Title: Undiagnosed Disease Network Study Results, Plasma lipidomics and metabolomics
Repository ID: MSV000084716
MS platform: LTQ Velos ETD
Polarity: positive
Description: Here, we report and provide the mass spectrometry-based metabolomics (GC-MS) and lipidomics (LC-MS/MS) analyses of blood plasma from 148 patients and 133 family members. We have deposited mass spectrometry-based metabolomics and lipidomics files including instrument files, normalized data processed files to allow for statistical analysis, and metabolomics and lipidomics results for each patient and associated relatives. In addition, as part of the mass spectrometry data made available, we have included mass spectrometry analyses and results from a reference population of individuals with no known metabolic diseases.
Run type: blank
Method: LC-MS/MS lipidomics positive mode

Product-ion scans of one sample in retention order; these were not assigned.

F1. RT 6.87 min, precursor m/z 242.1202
mass/charge | Relative
---: | ---:
122.9400 | 2
128.0381 | 4
135.1711 | 3
140.0076 | 3
142.1833 | 9
143.1906 | 2
147.1599 | 2
150.0733 | 8
154.0989 | 15
156.1351 | 2
158.0879 | 2
169.1653 | 8
180.2025 | 1
181.0293 | 3
182.0887 | 41
194.0087 | 2
197.0847 | 12
198.1555 | 2
199.0095 | 3
200.0540 | 31
200.8010 | 4
206.1657 | 9
209.1510 | 3
210.1942 | 6
214.2551 | 2
224.0786 | 100
225.2286 | 40
225.9547 | 1

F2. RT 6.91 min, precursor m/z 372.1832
mass/charge | Relative
---: | ---:
129.0871 | 4
133.1252 | 6
152.0024 | 3
182.0628 | 4
186.1027 | 6
187.0513 | 4
209.1174 | 3
216.2313 | 3
241.2159 | 3
242.1222 | 6
259.1033 | 5
260.1831 | 7
265.2858 | 3
268.2343 | 5
269.2509 | 7
283.2170 | 3
286.7535 | 3
312.1437 | 6
312.9501 | 3
314.1848 | 3
316.1685 | 3
327.1792 | 5
329.9053 | 5
337.2107 | 9
354.1144 | 20
355.1108 | 39
355.9857 | 100
356.9044 | 6

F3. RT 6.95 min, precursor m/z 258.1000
mass/charge | Relative
---: | ---:
89.9989 | 12
99.0259 | 4
102.0945 | 5
103.0779 | 4
110.1422 | 9
113.0357 | 6
130.1254 | 3
138.9968 | 5
159.0511 | 6
170.1549 | 5
180.1008 | 8
181.9435 | 12
184.0672 | 18
186.2087 | 7
196.9293 | 5
198.2498 | 14
199.1723 | 5
204.2622 | 4
206.0019 | 4
212.1255 | 22
217.0227 | 4
221.8692 | 10
223.2369 | 6
230.2297 | 26
239.1852 | 4
240.1544 | 72
241.2466 | 100
242.1745 | 6

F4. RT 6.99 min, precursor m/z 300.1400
mass/charge | Relative
---: | ---:
88.0841 | 8
99.1109 | 3
100.0819 | 5
109.1180 | 6
113.9658 | 10
137.1349 | 9
142.1796 | 2
168.0876 | 11
170.0640 | 2
195.1154 | 4
197.1820 | 2
212.2466 | 2
214.8709 | 4
216.1540 | 13
237.0221 | 2
238.2110 | 10
240.2096 | 14
241.2524 | 1
242.1065 | 11
247.2489 | 8
254.2310 | 8
255.2175 | 3
256.1728 | 5
262.1031 | 2
265.1924 | 6
282.2304 | 59
283.1701 | 100

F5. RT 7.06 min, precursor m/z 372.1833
mass/charge | Relative
---: | ---:
128.9477 | 3
158.9850 | 3
161.1211 | 3
186.1791 | 8
196.9046 | 2
211.0895 | 3
237.2736 | 3
240.0654 | 3
253.1276 | 2
259.1462 | 3
260.2682 | 3
282.2510 | 4
288.1757 | 3
298.2409 | 5
312.2918 | 8
313.1217 | 4
314.2483 | 11
326.1617 | 5
327.3224 | 2
330.1385 | 5
336.3044 | 3
337.3585 | 3
338.1973 | 3
353.3238 | 5
354.2135 | 17
355.0709 | 40
356.0766 | 100
356.9217 | 5

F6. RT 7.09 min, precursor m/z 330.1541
mass/charge | Relative
---: | ---:
145.1042 | 7
165.1134 | 1
186.0580 | 12
207.1239 | 1
258.0966 | 1
268.2632 | 5
269.2667 | 1
330.1552 | 100

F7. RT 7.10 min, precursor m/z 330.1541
mass/charge | Relative
---: | ---:
99.1348 | 3
122.9644 | 5
124.0676 | 4
139.0297 | 3
145.0585 | 4
182.1298 | 6
186.0616 | 19
197.0416 | 3
207.0530 | 100
212.9779 | 3
216.2701 | 3
250.7908 | 3
252.2880 | 4
254.3037 | 6
258.1378 | 3
268.2252 | 81
269.2595 | 43
270.1855 | 12
271.0972 | 6
272.2627 | 4
277.0946 | 3
284.1582 | 4
288.2411 | 4
289.2007 | 3
295.2138 | 11
311.2901 | 3
312.1220 | 19
313.1905 | 37

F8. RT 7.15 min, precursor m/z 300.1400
mass/charge | Relative
---: | ---:
69.0784 | 2
109.0622 | 4
112.1290 | 6
114.1041 | 6
115.9977 | 2
168.0531 | 7
188.1805 | 4
191.9785 | 2
212.0946 | 1
226.2025 | 5
227.2533 | 8
229.1506 | 1
240.0088 | 18
241.0240 | 10
244.1500 | 2
252.2832 | 2
258.1721 | 4
259.0515 | 1
265.3031 | 6
266.9655 | 2
269.0939 | 2
275.1847 | 2
281.2137 | 6
282.3222 | 28
283.1660 | 52
283.7857 | 2
300.1419 | 100

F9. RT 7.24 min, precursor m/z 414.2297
mass/charge | Relative
---: | ---:
173.1683 | 10
207.2488 | 8
221.1959 | 8
225.2505 | 11
249.0651 | 8
273.1411 | 8
277.0765 | 9
278.0456 | 13
282.1605 | 15
300.9629 | 38
302.1844 | 24
314.1859 | 9
327.0724 | 30
328.8773 | 30
340.1260 | 10
344.7247 | 13
350.9261 | 32
354.3651 | 17
355.1666 | 14
356.1268 | 10
357.0957 | 71
372.3168 | 10
378.2083 | 15
379.2225 | 21
395.4464 | 31
396.4246 | 58
397.2998 | 100
405.8154 | 42

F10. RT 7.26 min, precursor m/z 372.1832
mass/charge | Relative
---: | ---:
123.0855 | 4
128.9736 | 4
150.1433 | 3
183.0941 | 2
186.2233 | 3
227.1066 | 6
259.1160 | 4
269.2132 | 12
282.2638 | 2
283.2654 | 7
284.0944 | 3
285.1157 | 3
287.0786 | 11
292.0116 | 5
300.0077 | 3
309.0690 | 8
312.1436 | 11
313.0426 | 3
314.1584 | 6
326.2691 | 4
328.2813 | 3
329.7515 | 14
337.2922 | 4
353.3161 | 5
354.3274 | 28
355.1722 | 35
356.0579 | 100
357.8983 | 3

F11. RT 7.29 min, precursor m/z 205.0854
mass/charge | Relative
---: | ---:
205.0857 | 100
205.1216 | 46
205.1594 | 31
205.1945 | 29

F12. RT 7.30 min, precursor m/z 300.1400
mass/charge | Relative
---: | ---:
72.9311 | 3
110.0147 | 3
112.0239 | 4
122.0076 | 3
140.0872 | 5
142.8723 | 8
149.0043 | 7
155.1462 | 16
156.0305 | 4
165.2157 | 10
167.9749 | 22
179.0954 | 3
181.1703 | 7
182.0131 | 4
193.1004 | 6
195.0192 | 5
197.1733 | 5
201.0347 | 8
237.2003 | 17
240.0540 | 14
241.0605 | 9
245.2453 | 4
258.0750 | 6
264.0418 | 14
265.2171 | 3
269.0873 | 8
282.2466 | 53
283.2397 | 100

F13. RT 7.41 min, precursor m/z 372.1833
mass/charge | Relative
---: | ---:
186.0135 | 1
240.2891 | 1
249.1045 | 1
259.1667 | 1
260.2379 | 2
297.2013 | 1
309.0856 | 2
311.1885 | 1
312.1494 | 2
313.0632 | 3
314.1386 | 3
329.6849 | 3
336.7740 | 2
353.3266 | 2
354.2536 | 6
355.1675 | 17
356.0278 | 100
356.7934 | 2

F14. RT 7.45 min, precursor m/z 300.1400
mass/charge | Relative
---: | ---:
70.0754 | 4
95.0950 | 8
109.1469 | 6
111.0124 | 13
114.9924 | 4
119.1563 | 4
144.0968 | 4
150.8613 | 6
170.0880 | 4
176.0503 | 8
184.9829 | 3
200.1520 | 4
212.2679 | 5
217.0213 | 10
230.0851 | 11
240.1134 | 26
241.0553 | 10
244.2761 | 3
246.2511 | 7
254.1932 | 3
258.1953 | 5
264.0000 | 23
265.1915 | 3
272.2383 | 4
280.1879 | 4
282.1044 | 80
283.1067 | 100
284.1811 | 8

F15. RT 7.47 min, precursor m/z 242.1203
mass/charge | Relative
---: | ---:
122.9809 | 8
127.1603 | 2
129.1096 | 2
140.0889 | 33
144.9563 | 3
152.9697 | 4
162.1580 | 3
163.1871 | 2
164.8808 | 2
168.0821 | 20
169.1009 | 9
170.0000 | 15
180.1914 | 6
182.1416 | 35
183.1894 | 2
196.2413 | 6
200.2162 | 14
201.0269 | 3
210.1978 | 8
223.2190 | 8
224.2487 | 100
225.2240 | 58

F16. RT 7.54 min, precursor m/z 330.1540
mass/charge | Relative
---: | ---:
107.9763 | 4
124.0677 | 11
144.9519 | 9
153.0646 | 4
165.0482 | 3
165.8282 | 3
181.0600 | 4
182.0411 | 3
185.9742 | 30
203.0955 | 3
207.0393 | 100
213.0063 | 4
241.1003 | 4
245.0432 | 10
252.8552 | 4
254.0989 | 5
258.2002 | 3
262.1798 | 3
268.1387 | 79
269.2467 | 26
270.1931 | 14
271.1542 | 4
272.1756 | 10
287.1576 | 3
289.1778 | 3
295.1376 | 8
312.1087 | 31
313.1270 | 32

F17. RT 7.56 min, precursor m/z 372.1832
mass/charge | Relative
---: | ---:
87.9780 | 2
89.0323 | 2
151.1056 | 3
169.0815 | 2
182.0116 | 2
186.1111 | 2
248.2802 | 2
259.1873 | 2
260.1846 | 2
269.2500 | 7
281.1142 | 2
285.0023 | 2
286.8714 | 5
298.1495 | 2
312.1346 | 2
313.1260 | 3
314.1685 | 4
328.2358 | 2
329.1609 | 3
329.9910 | 4
336.2940 | 3
337.1942 | 6
353.2714 | 3
354.1668 | 8
355.1486 | 22
356.0282 | 100
356.8684 | 2
363.3622 | 6

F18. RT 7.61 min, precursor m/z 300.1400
mass/charge | Relative
---: | ---:
93.0208 | 4
99.0138 | 4
121.0159 | 20
162.8104 | 7
168.1629 | 14
171.1002 | 51
172.1659 | 3
173.0556 | 13
195.0340 | 13
198.1996 | 11
212.2507 | 14
222.0146 | 12
239.1985 | 23
240.1529 | 77
241.2415 | 54
242.1616 | 4
250.1620 | 10
252.1253 | 10
254.2127 | 66
258.0296 | 35
259.2041 | 27
265.2207 | 21
270.1899 | 5
273.2038 | 14
277.2289 | 11
282.2818 | 66
283.3110 | 100
289.9900 | 25

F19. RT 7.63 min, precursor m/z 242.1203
mass/charge | Relative
---: | ---:
82.0811 | 3
98.0510 | 3
101.0004 | 5
105.0502 | 3
108.1001 | 18
111.1324 | 9
113.0333 | 17
123.0579 | 8
138.1158 | 11
141.9038 | 13
156.9868 | 9
166.0794 | 8
167.0607 | 5
168.1808 | 4
170.1487 | 10
172.0508 | 4
181.8961 | 39
183.2117 | 28
195.1150 | 3
197.0927 | 5
200.1513 | 5
204.9532 | 4
207.2499 | 12
213.2068 | 3
214.1613 | 12
224.0693 | 100
224.9677 | 52
225.7746 | 3

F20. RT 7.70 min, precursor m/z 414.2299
mass/charge | Relative
---: | ---:
141.1036 | 1
170.9969 | 2
188.0739 | 1
207.1017 | 2
253.2509 | 1
296.1803 | 1
300.0364 | 3
301.0858 | 16
302.1554 | 3
316.1717 | 1
327.0629 | 3
328.8054 | 10
329.9306 | 2
340.7831 | 2
354.2953 | 2
355.2066 | 3
356.3674 | 3
357.2418 | 12
368.1637 | 1
370.2803 | 1
371.3899 | 1
377.8994 | 2
379.3030 | 1
395.3978 | 5
396.3763 | 13
397.2483 | 15
406.3581 | 5
414.2335 | 100

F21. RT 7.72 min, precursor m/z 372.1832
mass/charge | Relative
---: | ---:
182.1908 | 8
186.1945 | 6
226.1675 | 3
227.0193 | 3
228.1808 | 3
244.1919 | 7
249.3033 | 8
251.1122 | 3
259.1309 | 5
260.2856 | 7
268.2115 | 3
269.2627 | 8
275.2860 | 6
282.2908 | 4
283.6913 | 5
286.8781 | 10
303.3310 | 4
312.2274 | 12
313.3774 | 7
314.1972 | 11
315.2078 | 6
330.0688 | 9
337.2644 | 6
353.3040 | 4
354.2228 | 28
355.2158 | 36
356.1450 | 100
356.9572 | 7

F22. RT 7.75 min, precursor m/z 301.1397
mass/charge | Relative
---: | ---:
114.1150 | 3
146.9565 | 1
164.9551 | 3
187.1678 | 2
194.0229 | 2
197.1336 | 2
201.2105 | 1
207.1000 | 1
221.1745 | 2
227.2095 | 3
238.1603 | 1
240.2403 | 100
241.0587 | 6
245.1698 | 5
253.2239 | 1
255.2253 | 4
259.2541 | 2
273.1597 | 2
283.1666 | 14
284.2871 | 5
301.1441 | 64

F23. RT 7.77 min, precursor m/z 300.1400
mass/charge | Relative
---: | ---:
90.0056 | 1
95.1196 | 3
112.0962 | 3
123.1089 | 3
135.1146 | 1
136.0872 | 3
168.1232 | 12
180.1916 | 1
205.0538 | 1
205.9993 | 4
212.2393 | 8
226.2837 | 12
229.2747 | 1
237.1473 | 2
239.0776 | 1
241.2049 | 1
243.2956 | 1
247.0816 | 4
254.0489 | 7
255.3127 | 2
258.0366 | 3
264.3300 | 7
268.7271 | 2
282.1952 | 52
283.2237 | 100
284.0288 | 2

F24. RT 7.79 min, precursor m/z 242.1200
mass/charge | Relative
---: | ---:
80.8958 | 13
97.9426 | 4
100.0682 | 17
107.0568 | 10
121.0341 | 5
128.0817 | 17
154.1408 | 19
156.8975 | 9
166.0305 | 5
168.1191 | 18
178.0207 | 5
181.1632 | 6
182.0935 | 77
184.1081 | 9
195.1027 | 19
196.1534 | 14
197.0905 | 7
199.1569 | 16
200.1238 | 12
205.0300 | 4
206.0193 | 9
209.0426 | 7
212.2185 | 9
214.2401 | 5
224.0444 | 100
225.0338 | 94
227.1553 | 4
239.0757 | 5

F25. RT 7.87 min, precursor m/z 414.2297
mass/charge | Relative
---: | ---:
110.9454 | 8
122.9467 | 9
221.0408 | 10
254.9626 | 12
266.2223 | 9
277.9956 | 12
298.2111 | 9
301.1808 | 100
302.1718 | 32
305.1351 | 7
311.2445 | 11
325.2133 | 7
328.9204 | 44
329.9001 | 16
333.2258 | 8
350.9699 | 9
354.0835 | 19
355.1971 | 9
357.2068 | 85
368.3846 | 9
369.4410 | 8
372.4096 | 9
378.3720 | 9
379.1511 | 10
395.3961 | 21
396.3337 | 61
397.2896 | 84
406.3436 | 10

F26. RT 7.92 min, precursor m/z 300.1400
mass/charge | Relative
---: | ---:
89.9935 | 2
123.0311 | 9
131.1345 | 3
134.0211 | 5
150.1070 | 8
155.2036 | 2
165.0125 | 11
168.1080 | 8
196.1949 | 1
199.1518 | 8
208.1686 | 14
211.1295 | 3
216.1927 | 2
236.1543 | 5
237.2130 | 2
240.2573 | 12
242.1574 | 14
243.1889 | 2
245.2845 | 4
254.3053 | 13
255.2223 | 1
258.1774 | 8
263.8101 | 10
265.2880 | 1
266.2456 | 6
269.2975 | 2
282.1293 | 38
283.2127 | 100

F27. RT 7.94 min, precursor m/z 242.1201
mass/charge | Relative
---: | ---:
80.9875 | 2
99.0021 | 10
106.1319 | 2
106.8855 | 3
109.1109 | 10
110.1017 | 2
121.1161 | 7
127.9793 | 6
139.1482 | 4
142.0961 | 3
150.1460 | 13
154.1142 | 22
168.0410 | 7
171.1184 | 3
182.1115 | 49
183.2008 | 20
184.1073 | 9
187.2293 | 4
201.1685 | 4
205.0854 | 9
206.1723 | 13
208.1940 | 2
210.2115 | 10
212.1901 | 10
224.0867 | 100
225.0981 | 37
233.2126 | 18

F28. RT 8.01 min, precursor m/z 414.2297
mass/charge | Relative
---: | ---:
120.1379 | 7
168.9770 | 7
170.9672 | 7
237.0761 | 7
255.1682 | 14
270.1817 | 6
277.9275 | 9
283.0836 | 7
296.2328 | 8
299.9075 | 11
301.1533 | 54
302.2436 | 11
311.0634 | 7
312.7157 | 9
327.2058 | 8
328.9457 | 52
329.8863 | 14
340.2206 | 6
350.9480 | 28
354.2698 | 11
356.2458 | 15
357.0855 | 75
378.3322 | 7
379.2294 | 10
395.2436 | 42
396.2087 | 81
397.1800 | 100
405.6755 | 11

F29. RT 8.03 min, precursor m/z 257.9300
mass/charge | Relative
---: | ---:
102.9529 | 2
120.8338 | 2
123.0430 | 7
137.0333 | 3
137.9382 | 6
139.0456 | 5
149.0190 | 4
155.0476 | 11
156.0731 | 5
157.1548 | 3
166.0194 | 2
167.1173 | 2
175.1029 | 12
176.0778 | 7
181.1360 | 13
184.1070 | 5
185.1635 | 2
188.1916 | 6
198.1814 | 22
215.1059 | 9
216.1481 | 9
217.0677 | 19
222.2563 | 10
223.1089 | 5
239.2022 | 59
240.2751 | 100
241.2676 | 85
243.1201 | 5

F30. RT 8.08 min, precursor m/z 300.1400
mass/charge | Relative
---: | ---:
91.1128 | 5
106.0597 | 5
114.1313 | 7
126.0628 | 11
145.1270 | 2
151.1952 | 9
153.1959 | 2
168.0054 | 14
182.0511 | 4
186.1911 | 6
187.2318 | 5
199.0509 | 6
204.1068 | 4
205.1469 | 6
226.1110 | 6
233.0690 | 3
240.0840 | 31
241.0331 | 6
249.2559 | 3
254.2844 | 21
255.1447 | 6
256.1772 | 7
258.0528 | 15
264.2319 | 14
273.0055 | 2
280.2018 | 2
282.2109 | 100
283.2293 | 66

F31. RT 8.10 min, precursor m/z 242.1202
mass/charge | Relative
---: | ---:
78.0932 | 2
81.0024 | 5
98.1265 | 1
106.0520 | 2
108.1387 | 2
126.1693 | 6
128.0340 | 4
144.1138 | 4
168.0193 | 4
169.1520 | 8
182.0367 | 43
183.1187 | 12
197.0956 | 3
199.1783 | 1
200.0793 | 17
206.1931 | 16
215.1913 | 3
224.0309 | 100
225.1469 | 45
225.9284 | 2

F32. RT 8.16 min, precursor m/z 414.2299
mass/charge | Relative
---: | ---:
88.1237 | 1
171.0334 | 1
207.1214 | 1
227.1766 | 2
264.2185 | 1
287.1703 | 1
301.1635 | 11
302.2442 | 3
327.0421 | 1
328.9599 | 6
329.9807 | 2
350.8960 | 3
352.2504 | 1
354.1461 | 2
355.3450 | 2
356.3128 | 1
357.1557 | 14
372.3008 | 3
373.4165 | 3
376.3410 | 1
378.0237 | 2
379.2419 | 2
384.2442 | 1
386.6629 | 2
395.3729 | 9
396.3584 | 15
397.2478 | 15
414.2333 | 100

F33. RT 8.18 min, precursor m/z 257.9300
mass/charge | Relative
---: | ---:
72.0783 | 8
81.0894 | 5
89.0356 | 3
95.1081 | 6
103.0998 | 5
107.0774 | 4
128.0327 | 3
137.1785 | 3
150.1463 | 7
157.8404 | 5
163.1654 | 5
165.1766 | 3
168.0500 | 9
170.1322 | 5
171.0810 | 3
175.0431 | 8
181.1893 | 8
186.0118 | 27
194.2314 | 6
199.1791 | 10
202.0837 | 8
213.1540 | 20
226.2690 | 4
231.1117 | 3
239.2971 | 42
240.2992 | 45
241.1912 | 100
241.9641 | 5

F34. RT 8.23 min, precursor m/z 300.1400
mass/charge | Relative
---: | ---:
112.9596 | 4
123.0321 | 7
128.0193 | 6
154.1679 | 11
156.8713 | 4
158.8738 | 4
163.9243 | 14
168.0139 | 15
180.0042 | 5
191.9149 | 7
198.0511 | 5
208.0651 | 15
210.7889 | 17
217.1870 | 6
222.9583 | 10
224.2091 | 3
239.0179 | 7
240.1115 | 37
241.1065 | 11
253.2460 | 4
256.9663 | 5
258.1179 | 11
264.2584 | 7
265.1242 | 30
272.2560 | 34
277.1680 | 12
282.2217 | 74
283.1018 | 100

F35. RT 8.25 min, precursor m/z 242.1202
mass/charge | Relative
---: | ---:
81.0257 | 10
83.0267 | 7
127.0325 | 14
137.0500 | 5
138.0259 | 9
142.0220 | 11
146.0507 | 6
153.1965 | 6
157.0547 | 7
164.1107 | 13
167.1032 | 5
168.8828 | 13
172.1517 | 8
178.0372 | 6
182.1652 | 73
182.9858 | 23
184.1331 | 36
187.9258 | 13
196.1093 | 14
200.2506 | 18
201.0152 | 12
206.1543 | 26
207.0635 | 11
214.2029 | 14
215.1528 | 22
215.8228 | 10
224.1246 | 100
225.0952 | 82

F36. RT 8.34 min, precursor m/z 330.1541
mass/charge | Relative
---: | ---:
70.0187 | 2
107.9891 | 8
124.1562 | 4
125.0111 | 2
137.1819 | 5
145.1871 | 5
181.1023 | 4
182.2043 | 2
186.0763 | 30
187.2298 | 3
197.9060 | 4
207.0504 | 100
235.0743 | 3
238.2646 | 4
239.0756 | 4
245.0415 | 10
252.0806 | 4
254.1840 | 2
256.2039 | 5
258.1119 | 4
268.2481 | 40
269.2892 | 18
270.1100 | 12
270.8795 | 3
272.1469 | 12
295.1848 | 5
312.3567 | 14
313.2502 | 35

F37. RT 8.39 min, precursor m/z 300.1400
mass/charge | Relative
---: | ---:
99.0515 | 12
107.0819 | 9
122.9934 | 8
127.9668 | 5
162.0183 | 14
184.1868 | 8
185.1612 | 11
205.1182 | 10
209.0460 | 6
212.0107 | 5
212.9977 | 7
215.8190 | 9
223.0891 | 9
225.9027 | 10
227.2548 | 44
237.2415 | 9
240.0893 | 48
240.7850 | 8
243.1805 | 13
253.3047 | 13
255.1519 | 21
264.2005 | 8
267.3053 | 9
271.0199 | 5
280.9779 | 5
282.2517 | 100
283.1550 | 84
292.1891 | 5

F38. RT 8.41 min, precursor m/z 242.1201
mass/charge | Relative
---: | ---:
81.0565 | 5
84.0920 | 3
97.0991 | 8
105.9945 | 6
120.0657 | 4
126.0613 | 5
138.1419 | 5
149.0863 | 4
164.0973 | 11
168.1296 | 6
179.8553 | 10
182.0578 | 80
183.1930 | 4
184.9735 | 19
186.1270 | 4
195.1322 | 26
196.1974 | 17
199.1214 | 17
200.0898 | 68
207.1107 | 2
208.1075 | 4
209.1736 | 4
214.1581 | 7
219.0916 | 4
221.0239 | 6
223.1569 | 18
224.1667 | 100
225.1764 | 33

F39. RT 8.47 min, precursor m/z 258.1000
mass/charge | Relative
---: | ---:
85.0259 | 3
112.9711 | 4
114.0942 | 5
128.0403 | 10
130.9891 | 9
137.0349 | 5
140.9496 | 4
154.9427 | 14
169.1184 | 4
175.1767 | 4
180.1319 | 9
182.1012 | 6
183.0840 | 3
184.2117 | 3
186.0285 | 6
198.1818 | 12
199.1312 | 13
201.1636 | 3
210.0191 | 4
211.9520 | 10
213.1429 | 21
216.0831 | 17
223.0969 | 20
228.1320 | 7
239.0842 | 10
240.0784 | 66
241.0844 | 100
241.7689 | 3

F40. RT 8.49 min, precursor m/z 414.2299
mass/charge | Relative
---: | ---:
209.0938 | 11
256.1328 | 12
263.9893 | 10
268.9333 | 11
277.8615 | 8
282.1084 | 8
299.1115 | 8
300.1000 | 7
301.0870 | 100
302.2044 | 19
311.2392 | 8
323.2564 | 7
325.2448 | 13
326.9449 | 18
328.8751 | 64
329.9366 | 16
338.2748 | 13
340.2603 | 10
341.1200 | 9
350.9902 | 20
354.2160 | 21
356.4200 | 22
357.1778 | 91
379.4419 | 10
395.3777 | 42
396.2762 | 86
397.1507 | 88
406.1549 | 8

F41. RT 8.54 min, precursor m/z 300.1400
mass/charge | Relative
---: | ---:
99.0200 | 4
99.9695 | 8
101.0621 | 13
107.0955 | 4
126.9898 | 5
153.9650 | 4
168.1774 | 13
181.7914 | 14
191.1043 | 8
200.0119 | 6
209.2174 | 5
210.1052 | 13
212.0635 | 12
214.9326 | 6
216.1343 | 10
226.1740 | 13
229.0554 | 9
240.1680 | 19
241.0260 | 7
243.2582 | 22
254.0305 | 9
255.0047 | 5
265.1638 | 14
266.2138 | 4
269.2717 | 9
272.2352 | 4
282.2079 | 59
283.1461 | 100

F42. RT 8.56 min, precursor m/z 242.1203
mass/charge | Relative
---: | ---:
81.0625 | 13
107.0348 | 4
110.9385 | 6
114.1408 | 6
121.0287 | 4
125.1152 | 4
128.1359 | 5
130.0112 | 13
133.9891 | 3
138.1833 | 4
140.0381 | 3
142.0927 | 10
146.0261 | 5
149.1092 | 9
151.9830 | 3
155.0050 | 12
164.0559 | 24
169.0350 | 3
170.1975 | 3
174.1928 | 3
179.0694 | 14
182.0850 | 44
184.0993 | 2
200.1369 | 33
207.0635 | 2
208.1214 | 4
224.2192 | 100
225.2055 | 37

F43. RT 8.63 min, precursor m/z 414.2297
mass/charge | Relative
---: | ---:
242.1499 | 8
255.2475 | 9
282.0497 | 9
291.0761 | 9
298.1912 | 9
301.0780 | 77
302.2009 | 7
303.2366 | 9
325.1988 | 13
326.9208 | 35
328.9624 | 40
329.9489 | 12
342.2608 | 7
344.9472 | 9
350.8635 | 33
353.1237 | 8
354.2598 | 16
355.3710 | 11
357.1911 | 77
369.2487 | 10
378.2518 | 16
379.2082 | 27
380.3585 | 7
387.0902 | 12
395.1925 | 46
396.2475 | 64
397.1901 | 100
405.9767 | 9

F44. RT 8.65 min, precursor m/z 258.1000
mass/charge | Relative
---: | ---:
110.9437 | 5
113.0034 | 5
133.0012 | 4
138.9523 | 3
144.1903 | 8
151.8759 | 4
155.1234 | 7
156.0344 | 15
160.1807 | 3
164.9727 | 12
169.1666 | 5
175.1781 | 6
180.1100 | 6
186.1715 | 10
187.1949 | 7
192.2245 | 5
197.2101 | 3
198.1315 | 21
199.0568 | 7
210.9664 | 3
215.2743 | 12
216.1968 | 8
222.0876 | 4
223.1136 | 10
224.2373 | 7
225.9693 | 4
240.2343 | 98
241.1991 | 100

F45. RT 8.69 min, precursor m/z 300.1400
mass/charge | Relative
---: | ---:
95.0254 | 5
111.1366 | 7
114.1046 | 6
131.1013 | 11
140.8489 | 5
143.0979 | 6
146.0886 | 4
152.0695 | 17
167.9879 | 21
174.1014 | 5
176.1961 | 10
197.1876 | 10
211.2009 | 5
216.1651 | 13
228.1953 | 10
236.2610 | 5
238.2693 | 5
239.0356 | 8
240.1356 | 28
246.8486 | 11
258.2364 | 11
263.2756 | 7
264.2768 | 16
265.2013 | 19
272.2689 | 9
282.2468 | 77
283.2581 | 100
284.1750 | 7

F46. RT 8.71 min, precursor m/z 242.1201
mass/charge | Relative
---: | ---:
72.0889 | 5
81.1139 | 13
84.0865 | 3
106.0942 | 4
107.0864 | 5
109.0148 | 12
122.1563 | 6
126.1672 | 17
127.0668 | 4
140.1639 | 4
141.9996 | 8
149.1737 | 8
152.1814 | 8
164.2104 | 18
182.0229 | 95
183.0405 | 11
184.0863 | 14
195.1243 | 4
196.0985 | 17
200.2222 | 24
201.0056 | 8
207.1039 | 9
208.2338 | 12
211.1720 | 9
223.0558 | 3
224.1943 | 100
225.2746 | 63
227.2694 | 8

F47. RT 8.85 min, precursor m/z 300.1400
mass/charge | Relative
---: | ---:
82.9171 | 4
114.0061 | 6
123.1131 | 3
129.0862 | 4
142.0939 | 13
144.1585 | 6
164.0573 | 2
165.0490 | 2
167.0286 | 2
168.1566 | 4
177.1539 | 5
178.1051 | 9
192.2455 | 6
199.8987 | 4
211.1995 | 15
212.2214 | 4
214.0682 | 7
220.2464 | 5
221.1897 | 7
241.1704 | 14
244.9153 | 7
255.8600 | 7
258.1265 | 17
264.2981 | 14
265.3144 | 15
282.2392 | 85
283.2495 | 100
292.2292 | 3

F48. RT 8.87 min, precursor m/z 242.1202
mass/charge | Relative
---: | ---:
81.0333 | 5
96.1116 | 7
98.0119 | 16
101.0084 | 6
105.9370 | 7
111.9765 | 3
123.9568 | 9
125.0963 | 3
130.1183 | 8
137.1833 | 6
140.0818 | 4
143.9822 | 3
164.1292 | 8
168.1728 | 7
168.9070 | 16
182.1365 | 100
183.2067 | 25
184.2050 | 10
185.2294 | 7
196.1787 | 7
197.1938 | 8
199.9843 | 38
207.1460 | 3
208.1050 | 6
213.1263 | 7
222.1039 | 6
224.2390 | 75
225.2404 | 65

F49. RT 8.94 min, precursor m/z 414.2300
mass/charge | Relative
---: | ---:
153.0610 | 11
172.0511 | 8
207.1231 | 8
215.0486 | 7
227.1463 | 8
255.1478 | 10
278.1018 | 10
282.2370 | 10
284.3219 | 8
301.1674 | 65
302.2309 | 24
326.2870 | 12
329.1006 | 43
329.9963 | 10
340.3216 | 10
350.9405 | 17
354.2725 | 16
356.3828 | 12
357.1695 | 100
361.3724 | 9
368.2842 | 8
370.0695 | 7
372.3116 | 8
377.2771 | 9
395.2295 | 44
396.2195 | 65
397.3080 | 53
405.1659 | 8

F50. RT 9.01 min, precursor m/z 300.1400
mass/charge | Relative
---: | ---:
97.1026 | 6
102.0813 | 14
125.0124 | 9
137.1688 | 20
164.8915 | 9
167.9401 | 11
179.0223 | 16
184.0898 | 5
194.9853 | 12
199.0069 | 8
200.1650 | 6
210.0122 | 6
214.0642 | 15
216.8539 | 9
220.1867 | 9
237.2469 | 10
239.1626 | 7
240.1975 | 16
241.1773 | 21
242.1056 | 9
253.1545 | 25
254.2495 | 13
255.8047 | 8
265.2029 | 8
272.2982 | 18
282.1245 | 100
283.1727 | 97
290.7402 | 19

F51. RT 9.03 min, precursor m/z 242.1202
mass/charge | Relative
---: | ---:
113.0928 | 6
124.1048 | 2
125.0201 | 29
127.8983 | 9
151.0142 | 3
152.0008 | 4
154.0894 | 11
156.1895 | 4
159.1731 | 2
160.1608 | 8
164.0845 | 8
168.1457 | 5
171.1008 | 4
175.9491 | 3
182.0297 | 54
183.0983 | 14
183.9966 | 5
185.2104 | 1
186.0183 | 3
195.0978 | 9
197.1882 | 3
197.9547 | 11
206.2042 | 7
207.1824 | 2
212.0344 | 6
224.2403 | 100
225.2271 | 36
